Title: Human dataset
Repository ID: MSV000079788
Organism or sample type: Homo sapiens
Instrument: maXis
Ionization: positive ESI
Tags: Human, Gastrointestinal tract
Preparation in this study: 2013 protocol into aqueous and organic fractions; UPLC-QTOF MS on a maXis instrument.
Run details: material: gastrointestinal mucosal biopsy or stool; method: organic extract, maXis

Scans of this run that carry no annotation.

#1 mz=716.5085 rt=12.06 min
Mass & RA \\
95.0821 & 5 \\
109.0991 & 3 \\
123.1153 & 5 \\
184.0697 & 13 \\
239.2327 & 5 \\
263.2304 & 7 \\
282.2732 & 4 \\
306.2731 & 6 \\
313.2690 & 3 \\
337.2663 & 4 \\
575.4913 & 100 \\
576.4956 & 36 \\
577.4981 & 13 \\

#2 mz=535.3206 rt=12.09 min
Mass & RA \\
165.0268 & 6 \\
169.0232 & 7 \\
180.0841 & 8 \\
182.1895 & 9 \\
217.0303 & 7 \\
229.0580 & 7 \\
240.1086 & 6 \\
297.0111 & 7 \\
314.2630 & 7 \\
332.0164 & 7 \\
338.9374 & 7 \\
355.1816 & 6 \\
359.0242 & 6 \\
369.0209 & 7 \\
377.1720 & 6 \\
398.9171 & 7 \\
409.0568 & 6 \\
450.2974 & 6 \\
478.3195 & 12 \\
502.4919 & 9 \\
533.4774 & 10 \\
535.3210 & 100 \\

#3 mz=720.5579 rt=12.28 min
Mass & RA \\
95.0841 & 5 \\
109.1009 & 4 \\
119.0852 & 6 \\
121.1010 & 5 \\
133.1010 & 4 \\
145.1014 & 5 \\
147.1164 & 5 \\
149.1304 & 4 \\
161.1317 & 4 \\
171.1186 & 4 \\
184.0742 & 100 \\
185.0781 & 10 \\
189.1671 & 4 \\
203.1808 & 17 \\
266.2874 & 12 \\
269.2298 & 5 \\
279.2703 & 13 \\
361.2754 & 87 \\
362.2785 & 4 \\
364.2634 & 21 \\
583.5112 & 9 \\
720.5580 & 4 \\

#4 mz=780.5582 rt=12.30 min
Mass & RA \\
146.9826 & 93 \\
147.9873 & 4 \\
184.0750 & 100 \\
185.0784 & 3 \\
239.2377 & 3 \\
465.2402 & 5 \\
575.5075 & 28 \\
576.5099 & 14 \\
597.4893 & 68 \\
598.4924 & 26 \\
599.4953 & 9 \\
721.4827 & 50 \\
722.4863 & 20 \\
723.4898 & 6 \\
780.5582 & 74 \\

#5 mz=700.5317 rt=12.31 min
Mass & RA \\
109.1023 & 6 \\
121.1006 & 5 \\
163.1520 & 5 \\
175.1472 & 5 \\
181.1601 & 5 \\
184.0744 & 49 \\
263.2404 & 8 \\
266.2851 & 8 \\
279.2700 & 16 \\
280.2666 & 5 \\
306.2797 & 10 \\
307.2837 & 5 \\
311.2600 & 20 \\
313.2744 & 5 \\
337.2766 & 100 \\
338.2764 & 33 \\
339.2927 & 13 \\
364.2630 & 21 \\
365.2691 & 7 \\
460.2813 & 5 \\
559.5174 & 9 \\
563.5065 & 7 \\

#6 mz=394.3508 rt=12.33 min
Mass & RA \\
77.9922 & 1 \\
121.8655 & 1 \\
134.0972 & 14 \\
135.1006 & 1 \\
250.1991 & 1 \\
309.2498 & 1 \\
322.2551 & 3 \\
323.2626 & 5 \\
324.2684 & 2 \\
330.8681 & 1 \\
370.1284 & 1 \\
374.3932 & 1 \\
394.3512 & 100 \\

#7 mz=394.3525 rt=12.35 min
Mass & RA \\
106.0672 & 1 \\
119.0728 & 1 \\
134.0981 & 17 \\
135.1023 & 2 \\
322.2584 & 3 \\
323.2644 & 3 \\
394.3527 & 100 \\

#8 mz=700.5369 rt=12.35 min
Mass & RA \\
95.0865 & 3 \\
109.1016 & 4 \\
123.1161 & 3 \\
135.1184 & 3 \\
149.1350 & 3 \\
184.0765 & 8 \\
263.2422 & 4 \\
266.2868 & 7 \\
279.2718 & 10 \\
306.2821 & 4 \\
311.2629 & 5 \\
337.2781 & 100 \\
338.2811 & 26 \\
339.2924 & 5 \\
364.2649 & 18 \\
365.2694 & 5 \\
559.5154 & 10 \\

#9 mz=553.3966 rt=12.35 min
Mass & RA \\
111.8693 & 3 \\
256.2667 & 4 \\
263.2032 & 9 \\
264.2693 & 6 \\
282.2870 & 8 \\
312.1825 & 6 \\
313.1855 & 100 \\
314.1881 & 12 \\
314.2397 & 3 \\
315.1799 & 13 \\
520.5109 & 5 \\
551.3635 & 5 \\
551.6440 & 3 \\
553.3970 & 48 \\

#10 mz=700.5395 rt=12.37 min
Mass & RA \\
109.1022 & 3 \\
121.1030 & 3 \\
135.1190 & 3 \\
184.0762 & 5 \\
263.2411 & 4 \\
266.2887 & 8 \\
279.2731 & 11 \\
306.2835 & 5 \\
311.2630 & 4 \\
337.2798 & 100 \\
338.2823 & 26 \\
339.2872 & 3 \\
364.2669 & 18 \\
365.2691 & 6 \\
559.5161 & 8 \\

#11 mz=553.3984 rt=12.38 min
Mass & RA \\
109.1053 & 6 \\
181.0305 & 6 \\
205.1631 & 7 \\
256.2628 & 9 \\
263.2287 & 6 \\
264.2732 & 21 \\
265.2545 & 9 \\
282.2849 & 23 \\
300.2922 & 21 \\
301.2950 & 7 \\
313.1857 & 100 \\
314.1892 & 31 \\
315.1766 & 11 \\
463.3987 & 6 \\
478.3288 & 6 \\
478.3615 & 9 \\
491.2727 & 6 \\
538.2585 & 7 \\
538.5219 & 11 \\
550.7075 & 6 \\
551.3669 & 6 \\
553.3970 & 43 \\

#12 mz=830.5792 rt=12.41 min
Mass & RA \\
98.0692 & 7 \\
146.9834 & 37 \\
153.1532 & 7 \\
184.0768 & 100 \\
187.1503 & 8 \\
265.2650 & 10 \\
339.2958 & 7 \\
495.2073 & 7 \\
502.3324 & 7 \\
508.1587 & 7 \\
625.5212 & 11 \\
625.6639 & 7 \\
626.5359 & 8 \\
645.9224 & 7 \\
647.4236 & 7 \\
647.5168 & 19 \\
648.5218 & 25 \\
649.5174 & 10 \\
771.5079 & 20 \\
772.5099 & 24 \\
774.5503 & 7 \\
830.5763 & 33 \\

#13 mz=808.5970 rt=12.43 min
Mass & RA \\
146.9842 & 21 \\
184.0765 & 100 \\
185.0793 & 7 \\
601.5314 & 6 \\
623.5108 & 11 \\
624.5154 & 8 \\
747.5070 & 10 \\
748.5107 & 5 \\
806.5833 & 17 \\
808.5953 & 9 \\

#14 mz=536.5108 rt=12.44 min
Mass & RA \\
121.1040 & 3 \\
209.1891 & 3 \\
236.2421 & 3 \\
250.2572 & 12 \\
256.2699 & 4 \\
262.2572 & 100 \\
263.2584 & 14 \\
264.2715 & 9 \\
265.2756 & 3 \\
280.2677 & 12 \\
281.2689 & 4 \\
518.4983 & 4 \\

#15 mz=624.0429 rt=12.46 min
Mass & RA \\
393.9767 & 3 \\
475.9994 & 3 \\
477.9938 & 6 \\
540.0145 & 13 \\
558.0255 & 5 \\
622.0394 & 100 \\
624.0449 & 3 \\

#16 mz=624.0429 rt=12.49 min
Mass & RA \\
393.9774 & 3 \\
476.0006 & 4 \\
477.9965 & 6 \\
540.0144 & 14 \\
558.0250 & 5 \\
622.0395 & 100 \\

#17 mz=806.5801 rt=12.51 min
Mass & RA \\
109.1023 & 4 \\
123.1165 & 3 \\
146.9841 & 100 \\
184.0767 & 50 \\
185.0800 & 4 \\
263.2409 & 4 \\
265.2557 & 3 \\
465.2465 & 4 \\
467.2607 & 6 \\
601.5277 & 26 \\
602.5355 & 13 \\
623.5092 & 66 \\
624.5134 & 32 \\
625.5181 & 8 \\
747.5046 & 49 \\
748.5069 & 24 \\
749.5048 & 6 \\
806.5776 & 59 \\

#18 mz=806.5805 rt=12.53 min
Mass & RA \\
121.1027 & 4 \\
123.1192 & 4 \\
135.1170 & 5 \\
146.9843 & 100 \\
147.1202 & 4 \\
147.9921 & 4 \\
184.0759 & 72 \\
185.0770 & 5 \\
265.2532 & 5 \\
465.2440 & 8 \\
467.2628 & 6 \\
524.3173 & 4 \\
601.5295 & 40 \\
602.5311 & 13 \\
603.5316 & 4 \\
623.5123 & 97 \\
624.5140 & 37 \\
625.5165 & 8 \\
747.5042 & 63 \\
748.5098 & 29 \\
749.5143 & 9 \\
806.5796 & 75 \\

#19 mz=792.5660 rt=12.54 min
Mass & RA \\
119.0876 & 9 \\
121.1029 & 10 \\
146.9851 & 22 \\
164.0080 & 6 \\
184.0758 & 100 \\
184.1040 & 9 \\
264.2814 & 6 \\
268.2743 & 7 \\
337.2427 & 6 \\
354.2958 & 9 \\
598.4962 & 8 \\
601.5174 & 8 \\
605.5636 & 6 \\
606.5561 & 8 \\
623.5181 & 13 \\
649.5286 & 7 \\
651.5465 & 67 \\
651.6712 & 6 \\
652.5502 & 30 \\
653.5567 & 7 \\
747.4963 & 8 \\
789.6356 & 7 \\

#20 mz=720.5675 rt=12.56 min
Mass & RA \\
109.1018 & 3 \\
125.0004 & 5 \\
184.0767 & 100 \\
185.0805 & 12 \\
265.2582 & 5 \\
282.2823 & 3 \\
361.2791 & 3 \\
577.5311 & 30 \\
578.5339 & 15 \\
579.5389 & 3 \\
718.5815 & 4 \\
720.5660 & 6 \\

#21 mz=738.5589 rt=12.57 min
Mass & RA \\
46.0616 & 17 \\
97.0655 & 22 \\
121.1012 & 23 \\
125.0963 & 15 \\
145.1036 & 24 \\
146.9865 & 16 \\
155.0167 & 25 \\
173.0238 & 15 \\
184.0757 & 66 \\
185.0771 & 24 \\
203.1834 & 39 \\
269.2274 & 18 \\
280.3127 & 15 \\
293.2885 & 38 \\
361.2800 & 100 \\
378.2846 & 25 \\
388.7325 & 14 \\
552.5151 & 19 \\
601.5304 & 27 \\
679.4770 & 26 \\
680.4889 & 16 \\
738.5511 & 26 \\

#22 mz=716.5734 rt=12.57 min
Mass & RA \\
95.0859 & 3 \\
109.1024 & 5 \\
125.0029 & 5 \\
135.1208 & 5 \\
165.1663 & 4 \\
184.0770 & 100 \\
185.0815 & 6 \\
186.0793 & 3 \\
239.2430 & 6 \\
282.2867 & 3 \\
308.2994 & 5 \\
577.5292 & 37 \\
578.5342 & 18 \\
716.5717 & 4 \\

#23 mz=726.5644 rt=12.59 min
Mass & RA \\
107.0900 & 6 \\
109.1055 & 6 \\
121.1042 & 9 \\
135.1229 & 5 \\
175.1531 & 5 \\
187.1518 & 5 \\
203.1853 & 8 \\
266.2927 & 9 \\
279.2753 & 11 \\
280.2794 & 5 \\
289.2597 & 6 \\
337.2826 & 41 \\
338.2876 & 13 \\
339.2968 & 7 \\
361.2841 & 14 \\
362.2910 & 6 \\
363.2995 & 100 \\
364.2733 & 16 \\
364.3015 & 22 \\
390.2873 & 10 \\
585.5397 & 14 \\
586.5411 & 6 \\

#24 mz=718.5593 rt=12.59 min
Mass & RA \\
109.1024 & 4 \\
137.1356 & 3 \\
184.0789 & 100 \\
185.0821 & 8 \\
239.2434 & 4 \\
265.2626 & 9 \\
308.3020 & 8 \\
577.5347 & 73 \\
578.5406 & 27 \\
579.5416 & 9 \\
716.5714 & 4 \\

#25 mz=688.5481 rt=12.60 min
Mass & RA \\
95.0884 & 13 \\
107.0884 & 12 \\
155.0154 & 14 \\
184.0784 & 46 \\
265.2547 & 13 \\
266.2628 & 12 \\
279.2719 & 11 \\
299.2733 & 12 \\
300.2684 & 10 \\
311.2668 & 38 \\
325.2822 & 100 \\
326.2839 & 26 \\
339.3013 & 33 \\
340.3031 & 10 \\
350.2565 & 11 \\
364.2703 & 18 \\
420.2932 & 11 \\
497.2914 & 15 \\
547.5234 & 25 \\
548.5207 & 18 \\
549.5389 & 10 \\
551.5192 & 11 \\

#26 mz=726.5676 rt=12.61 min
Mass & RA \\
105.0737 & 5 \\
107.0873 & 7 \\
121.1048 & 8 \\
135.1221 & 7 \\
137.1380 & 7 \\
147.1196 & 5 \\
151.1152 & 6 \\
163.1544 & 8 \\
266.2947 & 10 \\
279.2796 & 13 \\
289.2611 & 8 \\
337.2859 & 33 \\
338.2870 & 9 \\
339.3000 & 7 \\
361.2862 & 13 \\
362.2931 & 8 \\
363.3020 & 100 \\
364.2719 & 15 \\
364.3036 & 27 \\
365.2780 & 6 \\
390.2904 & 6 \\
585.5458 & 8 \\

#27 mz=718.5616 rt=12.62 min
Mass & RA \\
109.1046 & 6 \\
121.1056 & 5 \\
125.0027 & 3 \\
137.1375 & 3 \\
149.1380 & 5 \\
184.0793 & 68 \\
185.0814 & 7 \\
239.2455 & 12 \\
247.2531 & 4 \\
265.2600 & 10 \\
308.3059 & 7 \\
313.2849 & 6 \\
339.3013 & 5 \\
577.5391 & 100 \\
578.5405 & 50 \\
578.6195 & 3 \\
579.5453 & 16 \\
580.5480 & 3 \\

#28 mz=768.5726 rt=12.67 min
Mass & RA \\
109.1022 & 3 \\
133.1016 & 3 \\
146.9860 & 4 \\
184.0777 & 100 \\
185.0812 & 10 \\
267.2780 & 4 \\
341.3130 & 14 \\
342.3145 & 5 \\
563.5066 & 4 \\
585.4952 & 4 \\
586.5123 & 4 \\
627.5515 & 14 \\
628.5564 & 15 \\
629.5574 & 5 \\
711.4896 & 3 \\
766.5942 & 5 \\
768.5796 & 4 \\

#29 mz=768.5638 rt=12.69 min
Mass & RA \\
119.0867 & 6 \\
131.0873 & 5 \\
133.1032 & 5 \\
137.1282 & 5 \\
146.9821 & 5 \\
147.1211 & 5 \\
173.1349 & 5 \\
184.0762 & 100 \\
185.0777 & 6 \\
203.1820 & 6 \\
330.2856 & 11 \\
341.3125 & 26 \\
342.3111 & 13 \\
361.2899 & 5 \\
395.3260 & 4 \\
563.5121 & 5 \\
585.4940 & 7 \\
627.5432 & 51 \\
628.5475 & 20 \\
629.5500 & 13 \\
766.5908 & 9 \\
768.5683 & 6 \\

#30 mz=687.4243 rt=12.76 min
Mass & RA \\
107.0860 & 11 \\
125.0664 & 12 \\
184.0749 & 11 \\
190.9140 & 15 \\
265.2671 & 14 \\
293.2951 & 11 \\
311.2570 & 11 \\
311.2756 & 14 \\
325.2819 & 71 \\
326.2815 & 29 \\
339.2913 & 12 \\
350.2499 & 14 \\
353.7450 & 11 \\
364.2640 & 12 \\
396.4052 & 11 \\
459.4525 & 13 \\
571.5294 & 12 \\
583.2865 & 12 \\
600.3756 & 13 \\
685.3702 & 12 \\
685.4643 & 15 \\
687.4252 & 100 \\

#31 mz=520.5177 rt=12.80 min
Mass & RA \\
117.9570 & 6 \\
121.1060 & 6 \\
151.9474 & 6 \\
169.0299 & 8 \\
184.0762 & 9 \\
211.2032 & 6 \\
213.7908 & 6 \\
223.0382 & 7 \\
230.1233 & 7 \\
252.2708 & 12 \\
253.2810 & 6 \\
258.9954 & 6 \\
264.2735 & 100 \\
264.3199 & 8 \\
265.2759 & 20 \\
266.2770 & 10 \\
270.1822 & 6 \\
281.1253 & 7 \\
282.2811 & 14 \\
290.9482 & 7 \\
363.1086 & 6 \\
517.3793 & 7 \\

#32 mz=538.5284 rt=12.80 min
Mass & RA \\
252.2721 & 12 \\
253.2758 & 4 \\
264.2732 & 100 \\
265.2763 & 22 \\
282.2840 & 18 \\
283.2879 & 3 \\
520.5181 & 4 \\

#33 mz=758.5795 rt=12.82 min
Mass & RA \\
109.1033 & 10 \\
142.1645 & 11 \\
147.1177 & 9 \\
168.0725 & 12 \\
184.0765 & 100 \\
185.0766 & 26 \\
186.0806 & 10 \\
233.1911 & 8 \\
339.3009 & 9 \\
366.2783 & 8 \\
403.7736 & 10 \\
419.2422 & 9 \\
473.1675 & 9 \\
575.5175 & 8 \\
577.5192 & 34 \\
586.5280 & 8 \\
603.3957 & 9 \\
616.5426 & 10 \\
655.5911 & 10 \\
701.5760 & 8 \\
755.4736 & 21 \\
757.0402 & 8 \\

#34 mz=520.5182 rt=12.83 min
Mass & RA \\
96.0794 & 3 \\
121.1032 & 4 \\
156.1789 & 3 \\
184.0794 & 5 \\
247.2471 & 3 \\
252.2725 & 18 \\
253.2800 & 6 \\
264.2727 & 100 \\
265.2760 & 21 \\
282.2850 & 19 \\
283.2868 & 7 \\
502.5001 & 3 \\
520.5151 & 6 \\

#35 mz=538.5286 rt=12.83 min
Mass & RA \\
252.2729 & 13 \\
264.2736 & 100 \\
265.2769 & 20 \\
282.2838 & 18 \\
520.5184 & 3 \\

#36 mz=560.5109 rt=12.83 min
Mass & RA \\
109.1030 & 7 \\
115.0606 & 6 \\
197.1571 & 7 \\
226.2531 & 6 \\
235.1441 & 5 \\
279.2095 & 5 \\
287.1197 & 6 \\
292.0549 & 5 \\
308.3442 & 5 \\
309.2765 & 4 \\
318.3222 & 5 \\
330.1694 & 7 \\
343.3186 & 8 \\
391.1840 & 5 \\
486.3118 & 5 \\
494.8752 & 7 \\
504.5218 & 7 \\
515.3349 & 5 \\
557.4554 & 7 \\
558.3522 & 5 \\
558.4955 & 6 \\
560.5107 & 100 \\

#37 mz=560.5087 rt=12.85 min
Mass & RA \\
110.0772 & 10 \\
114.0988 & 7 \\
115.0946 & 8 \\
141.9892 & 9 \\
175.1341 & 8 \\
180.1038 & 9 \\
186.2232 & 16 \\
257.1945 & 7 \\
261.0790 & 8 \\
283.2458 & 7 \\
283.2893 & 7 \\
298.3216 & 9 \\
422.4585 & 8 \\
427.3344 & 10 \\
451.5292 & 7 \\
457.1686 & 10 \\
499.7732 & 9 \\
504.5617 & 7 \\
506.5095 & 7 \\
541.0759 & 7 \\
558.5069 & 10 \\
560.5115 & 100 \\

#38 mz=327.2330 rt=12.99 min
Mass & RA \\
97.0691 & 10 \\
118.0515 & 10 \\
124.0899 & 9 \\
149.1371 & 9 \\
150.0269 & 11 \\
158.9662 & 10 \\
165.1160 & 11 \\
175.1200 & 11 \\
186.2284 & 10 \\
202.8569 & 9 \\
205.8490 & 10 \\
212.9101 & 12 \\
218.8828 & 11 \\
220.8724 & 12 \\
230.1403 & 11 \\
243.8916 & 10 \\
247.2839 & 9 \\
248.2538 & 10 \\
257.1453 & 10 \\
325.2199 & 14 \\
325.3239 & 11 \\
327.2346 & 100 \\

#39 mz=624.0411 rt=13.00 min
Mass & RA \\
455.9913 & 3 \\
477.9941 & 5 \\
540.0126 & 12 \\
558.0228 & 5 \\
622.0371 & 100 \\

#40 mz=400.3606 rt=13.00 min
Mass & RA \\
102.9507 & 10 \\
119.0839 & 9 \\
135.1217 & 11 \\
145.9981 & 9 \\
172.1324 & 11 \\
215.0035 & 8 \\
221.9786 & 9 \\
227.1407 & 10 \\
246.1911 & 9 \\
267.9507 & 10 \\
273.1230 & 8 \\
284.2638 & 9 \\
308.9987 & 9 \\
311.2039 & 9 \\
338.9661 & 9 \\
353.2098 & 12 \\
358.1951 & 9 \\
359.2123 & 9 \\
375.9706 & 10 \\
395.9809 & 10 \\
397.3191 & 11 \\
400.3625 & 100 \\

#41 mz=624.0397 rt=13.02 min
Mass & RA \\
393.9753 & 4 \\
455.9913 & 3 \\
475.9962 & 4 \\
477.9942 & 6 \\
540.0113 & 12 \\
558.0211 & 4 \\
622.0354 & 100 \\
624.0364 & 3 \\

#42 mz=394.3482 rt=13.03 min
Mass & RA \\
116.9780 & 9 \\
120.9892 & 10 \\
134.0993 & 14 \\
135.1167 & 9 \\
137.1344 & 7 \\
149.0214 & 7 \\
155.1062 & 7 \\
158.9682 & 8 \\
159.0023 & 8 \\
163.1192 & 9 \\
193.1208 & 8 \\
196.0823 & 8 \\
198.1866 & 8 \\
231.1328 & 7 \\
263.1075 & 9 \\
299.1678 & 8 \\
301.2549 & 7 \\
323.2539 & 10 \\
327.2367 & 7 \\
337.2035 & 9 \\
392.3058 & 7 \\
394.3508 & 100 \\

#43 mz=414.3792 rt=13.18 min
Mass & RA \\
119.0937 & 5 \\
132.0872 & 6 \\
206.0697 & 4 \\
216.9706 & 5 \\
232.1027 & 4 \\
244.0728 & 4 \\
244.1631 & 5 \\
246.1143 & 5 \\
249.0763 & 5 \\
259.2098 & 7 \\
295.1576 & 5 \\
295.2156 & 4 \\
302.1584 & 6 \\
313.1792 & 4 \\
330.3245 & 4 \\
337.0966 & 5 \\
337.1586 & 4 \\
411.2614 & 4 \\
412.3222 & 4 \\
412.3591 & 6 \\
412.4352 & 6 \\
414.3798 & 100 \\

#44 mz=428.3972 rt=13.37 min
Mass & RA \\
100.9523 & 5 \\
165.1019 & 5 \\
203.1499 & 7 \\
209.1059 & 7 \\
222.1223 & 6 \\
265.9551 & 8 \\
286.2415 & 5 \\
301.1646 & 5 \\
324.3408 & 6 \\
325.1432 & 5 \\
361.1609 & 6 \\
364.0038 & 5 \\
378.2407 & 7 \\
378.8170 & 7 \\
381.3087 & 5 \\
401.2022 & 5 \\
411.2943 & 7 \\
414.3719 & 5 \\
425.3075 & 6 \\
425.3608 & 6 \\
426.3904 & 6 \\
428.3966 & 100 \\

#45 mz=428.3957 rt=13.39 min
Mass & RA \\
94.8616 & 4 \\
124.0907 & 3 \\
138.1455 & 3 \\
156.0971 & 3 \\
199.1159 & 3 \\
219.0902 & 4 \\
224.0372 & 3 \\
230.1539 & 4 \\
247.1869 & 4 \\
250.1816 & 3 \\
255.0983 & 3 \\
275.2049 & 3 \\
293.2488 & 3 \\
312.2940 & 3 \\
314.2536 & 3 \\
343.2011 & 3 \\
343.7611 & 3 \\
356.8414 & 3 \\
379.3239 & 3 \\
385.1686 & 4 \\
425.4961 & 3 \\
428.3954 & 100 \\

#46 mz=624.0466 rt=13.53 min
Mass & RA \\
393.9783 & 5 \\
455.9944 & 4 \\
476.0039 & 6 \\
477.9975 & 6 \\
540.0173 & 14 \\
558.0283 & 5 \\
622.0414 & 100 \\
624.0443 & 4 \\

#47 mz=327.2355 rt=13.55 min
Mass & RA \\
126.9736 & 9 \\
130.1280 & 9 \\
137.1359 & 10 \\
159.1194 & 10 \\
165.1165 & 11 \\
177.1264 & 9 \\
181.1089 & 8 \\
183.1154 & 9 \\
184.2064 & 9 \\
186.2231 & 24 \\
189.0754 & 8 \\
207.8921 & 9 \\
215.9011 & 8 \\
227.1396 & 8 \\
229.9101 & 13 \\
234.8705 & 8 \\
243.9898 & 9 \\
244.8942 & 9 \\
281.2030 & 8 \\
284.3115 & 11 \\
325.2190 & 14 \\
327.2357 & 100 \\

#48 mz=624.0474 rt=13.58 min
Mass & RA \\
393.9788 & 4 \\
413.9876 & 3 \\
415.9795 & 3 \\
455.9973 & 4 \\
457.9926 & 3 \\
476.0034 & 5 \\
477.9991 & 8 \\
540.0168 & 15 \\
558.0264 & 5 \\
622.0417 & 100 \\
624.0453 & 3 \\

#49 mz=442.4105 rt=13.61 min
Mass & RA \\
107.9729 & 9 \\
115.0779 & 10 \\
193.1587 & 8 \\
223.1338 & 11 \\
272.1502 & 9 \\
285.2136 & 9 \\
309.2072 & 7 \\
315.1319 & 7 \\
323.1322 & 7 \\
327.2387 & 7 \\
328.2383 & 9 \\
356.1248 & 8 \\
372.1154 & 7 \\
373.2419 & 10 \\
382.2800 & 7 \\
428.3879 & 9 \\
439.5225 & 8 \\
440.2604 & 7 \\
440.3271 & 7 \\
440.3955 & 7 \\
440.5065 & 7 \\
442.4099 & 100 \\

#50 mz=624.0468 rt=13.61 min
Mass & RA \\
393.9805 & 5 \\
476.0034 & 4 \\
477.9960 & 6 \\
540.0166 & 15 \\
558.0260 & 6 \\
622.0415 & 100 \\
624.0417 & 4 \\

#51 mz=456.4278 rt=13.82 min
Mass & RA \\
139.0981 & 5 \\
164.0743 & 6 \\
167.0926 & 7 \\
169.0278 & 6 \\
192.1186 & 5 \\
202.1286 & 5 \\
245.1803 & 6 \\
265.1487 & 5 \\
285.1901 & 6 \\
288.1552 & 5 \\
288.9892 & 5 \\
299.1674 & 6 \\
307.1274 & 7 \\
311.1606 & 7 \\
345.7101 & 6 \\
411.1818 & 6 \\
417.2244 & 6 \\
421.2388 & 6 \\
441.4023 & 9 \\
454.3138 & 5 \\
454.3604 & 6 \\
456.4275 & 100 \\

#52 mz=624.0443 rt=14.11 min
Mass & RA \\
331.9577 & 4 \\
351.9666 & 3 \\
393.9765 & 5 \\
413.9828 & 5 \\
455.9956 & 6 \\
457.9903 & 3 \\
476.0020 & 8 \\
478.0009 & 5 \\
540.0160 & 16 \\
541.0187 & 5 \\
558.0206 & 8 \\
622.0399 & 100 \\
622.1093 & 4 \\
622.1215 & 3 \\
622.1871 & 4 \\
624.0455 & 6 \\

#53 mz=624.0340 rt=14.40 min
Mass & RA \\
289.9480 & 3 \\
331.9562 & 5 \\
351.9608 & 7 \\
393.9736 & 4 \\
415.9751 & 6 \\
455.9907 & 6 \\
457.9854 & 4 \\
476.0014 & 4 \\
477.9896 & 10 \\
540.0123 & 11 \\
541.0137 & 5 \\
558.0173 & 5 \\
622.0349 & 100 \\
624.0417 & 4 \\

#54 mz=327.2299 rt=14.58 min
Mass & RA \\
57.0735 & 12 \\
117.9570 & 11 \\
126.9669 & 11 \\
158.9633 & 11 \\
183.0822 & 10 \\
187.2286 & 10 \\
215.8953 & 16 \\
217.8837 & 23 \\
220.8695 & 10 \\
223.8696 & 12 \\
228.0948 & 10 \\
230.8609 & 12 \\
233.9015 & 21 \\
238.8838 & 10 \\
242.1629 & 11 \\
243.8889 & 11 \\
245.0388 & 10 \\
261.8969 & 21 \\
284.2960 & 20 \\
312.1655 & 10 \\
325.2127 & 20 \\
327.2289 & 100 \\

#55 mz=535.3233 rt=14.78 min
Mass & RA \\
145.0866 & 16 \\
158.9572 & 17 \\
191.0242 & 11 \\
214.0796 & 11 \\
229.0940 & 13 \\
244.8753 & 12 \\
263.1004 & 14 \\
269.0631 & 15 \\
301.2037 & 14 \\
311.8158 & 15 \\
329.1943 & 13 \\
347.8890 & 16 \\
348.0113 & 14 \\
355.9733 & 14 \\
375.0681 & 14 \\
375.1605 & 14 \\
399.2955 & 23 \\
445.0753 & 13 \\
487.3398 & 12 \\
492.2801 & 15 \\
533.4768 & 30 \\
535.3191 & 100 \\

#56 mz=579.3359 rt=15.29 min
Mass & RA \\
158.9561 & 12 \\
229.1098 & 9 \\
273.1019 & 12 \\
286.0262 & 9 \\
294.8027 & 10 \\
321.1865 & 9 \\
327.2263 & 10 \\
330.3925 & 13 \\
343.2364 & 9 \\
344.2314 & 10 \\
373.2175 & 14 \\
394.1435 & 9 \\
405.2224 & 12 \\
413.9720 & 10 \\
453.1783 & 10 \\
505.3112 & 10 \\
509.2330 & 10 \\
537.2802 & 10 \\
539.2863 & 10 \\
576.3977 & 11 \\
577.3624 & 14 \\
579.3315 & 100 \\

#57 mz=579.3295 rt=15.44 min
Mass & RA \\
140.0626 & 7 \\
146.9104 & 7 \\
184.0961 & 7 \\
184.8845 & 6 \\
231.0921 & 8 \\
248.2074 & 6 \\
255.0494 & 7 \\
260.2276 & 7 \\
287.1413 & 7 \\
315.1673 & 7 \\
327.2185 & 22 \\
328.2222 & 7 \\
350.2681 & 8 \\
373.2086 & 17 \\
373.2380 & 6 \\
373.2881 & 7 \\
382.1888 & 8 \\
405.2434 & 8 \\
426.1167 & 10 \\
441.1914 & 7 \\
445.1499 & 9 \\
579.3290 & 100 \\

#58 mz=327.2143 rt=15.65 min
Mass & RA \\
126.9666 & 12 \\
143.0766 & 12 \\
148.0793 & 13 \\
150.0231 & 11 \\
185.8787 & 15 \\
186.2114 & 13 \\
192.8644 & 16 \\
201.0205 & 15 \\
202.8570 & 19 \\
210.8805 & 13 \\
212.8659 & 12 \\
213.8705 & 18 \\
215.8747 & 25 \\
216.8766 & 12 \\
217.8785 & 11 \\
220.8646 & 18 \\
230.8524 & 22 \\
233.8911 & 47 \\
238.8603 & 18 \\
240.8677 & 14 \\
243.8691 & 24 \\
327.2130 & 100 \\

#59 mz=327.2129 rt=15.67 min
Mass & RA \\
99.9674 & 10 \\
115.9559 & 19 \\
126.9587 & 12 \\
158.9556 & 16 \\
190.0916 & 9 \\
192.8678 & 10 \\
193.8730 & 11 \\
202.8570 & 9 \\
210.8759 & 9 \\
212.8741 & 13 \\
215.8785 & 20 \\
218.8780 & 9 \\
220.8607 & 9 \\
222.8508 & 12 \\
223.9033 & 12 \\
233.8909 & 12 \\
235.8802 & 11 \\
245.8988 & 10 \\
256.8750 & 10 \\
261.8834 & 10 \\
267.1609 & 10 \\
327.2125 & 100 \\

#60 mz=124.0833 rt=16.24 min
Mass & RA \\
94.8939 & 7 \\
96.0768 & 5 \\
106.0616 & 8 \\
107.0598 & 8 \\
108.0669 & 7 \\
124.0835 & 100 \\
